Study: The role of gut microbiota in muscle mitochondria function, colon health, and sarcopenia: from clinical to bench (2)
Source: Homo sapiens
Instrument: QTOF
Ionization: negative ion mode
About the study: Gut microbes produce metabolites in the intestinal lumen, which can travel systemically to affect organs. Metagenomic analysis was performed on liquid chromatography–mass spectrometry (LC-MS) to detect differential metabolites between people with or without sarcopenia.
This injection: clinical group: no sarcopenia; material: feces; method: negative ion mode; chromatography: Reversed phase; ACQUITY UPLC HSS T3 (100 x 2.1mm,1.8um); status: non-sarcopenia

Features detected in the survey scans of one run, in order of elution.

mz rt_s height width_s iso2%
456.206 395 3.9e2 2 -
983.990 395 3.5e2 69 -
114.934 395 3.0e2 7 -
401.301 395 1.2e3 3 -
605.228 395 1.1e3 4 -
377.257 395 6.9e2 3 -
553.319 395 6.1e2 18 -
418.212 395 5.5e2 4 -
483.223 395 5.0e2 3 -
571.223 396 7.0e2 4 -
435.238 396 5.0e2 29 -
481.312 396 3.3e2 3 -
224.826 396 3.0e2 6 -
499.916 396 2.8e2 14 -
461.289 396 5.8e2 3 -
505.280 396 3.4e2 4 -
496.334 396 2.6e2 4 -
321.206 397 1.6e3 3 -
524.285 397 3.0e2 3 -
484.300 397 6.6e2 3 -
387.252 397 3.5e2 2 -
477.286 398 2.5e2 3 -
609.327 398 5.4e2 6 -
471.239 398 2.8e2 4 -
647.319 398 2.7e2 4 -
210.949 398 2.7e2 4 -
611.342 399 1.3e3 5 -
674.338 399 4.3e2 5 -
193.816 399 3.3e2 15 -
389.269 399 4.4e2 5 -
468.260 399 3.4e2 2 -
241.793 399 3.1e2 14 -
569.313 399 2.8e2 2 -
399.183 400 7.8e2 6 -
512.285 400 4.4e2 6 -
369.227 400 3.9e2 14 -
241.145 400 3.2e2 4 -
625.210 400 7.9e2 3 -
441.243 400 4.1e2 9 -
363.941 400 3.5e2 24 -
674.210 400 3.4e2 2 -
255.160 401 1.6e3 4 -
405.263 401 1.1e3 5 -
687.201 401 4.1e2 2 -
689.157 401 3.6e2 2 -
223.028 401 1.5e3 3 -
500.321 401 1.4e3 3 -
457.279 401 4.6e2 25 -
423.272 401 3.7e2 10 -
465.284 402 9.4e2 33 -
565.281 402 3.5e2 17 -
407.279 402 1.4e3 3 -
551.303 402 1.2e3 6 -
489.283 402 3.7e2 16 -
535.325 402 3.6e2 23 -
443.255 403 4.8e2 4 -
623.343 403 4.3e2 5 -
625.358 403 1.7e3 5 -
661.335 403 5.9e2 5 -
513.340 403 3.1e2 9 -
243.160 404 8.3e2 4 -
688.354 404 8.3e2 5 -
371.189 404 3.1e2 6 -
351.217 404 5.6e2 23 -
687.201 405 6.2e2 3 -
674.210 405 5.2e2 2 -
294.129 405 4.7e2 2 -
393.227 405 3.1e2 4 -
317.066 405 5.4e2 9 -
689.157 405 5.2e2 2 -
259.191 405 4.2e2 3 -
195.768 405 3.5e2 4 -
364.938 406 3.0e2 7 -
199.133 406 1.7e3 49 -
299.185 406 1.0e3 4 -
393.276 406 4.8e2 52 -
531.297 406 4.4e2 8 -
505.278 406 4.0e2 15 -
463.305 407 6.7e2 4 -
591.205 407 1.5e3 3 30
515.267 407 1.1e3 6 -
555.228 407 7.2e2 3 -
669.219 407 3.3e2 2 -
537.218 408 4.2e2 3 -
499.288 408 3.4e2 4 -
498.288 408 5.7e2 4 -
573.235 408 5.1e2 6 -
269.248 409 3.4e2 17 -
469.226 409 3.3e2 7 -
467.299 410 1.1e3 47 -
470.275 410 4.0e2 10 -
379.212 410 3.8e2 17 -
479.263 410 2.8e2 9 -
443.257 410 5.2e2 7 -
397.258 410 4.4e2 37 -
119.947 410 3.0e2 11 -
537.288 411 4.9e2 4 -
197.767 411 4.4e2 6 -
329.232 411 6.3e2 4 -
170.887 411 5.1e2 30 -
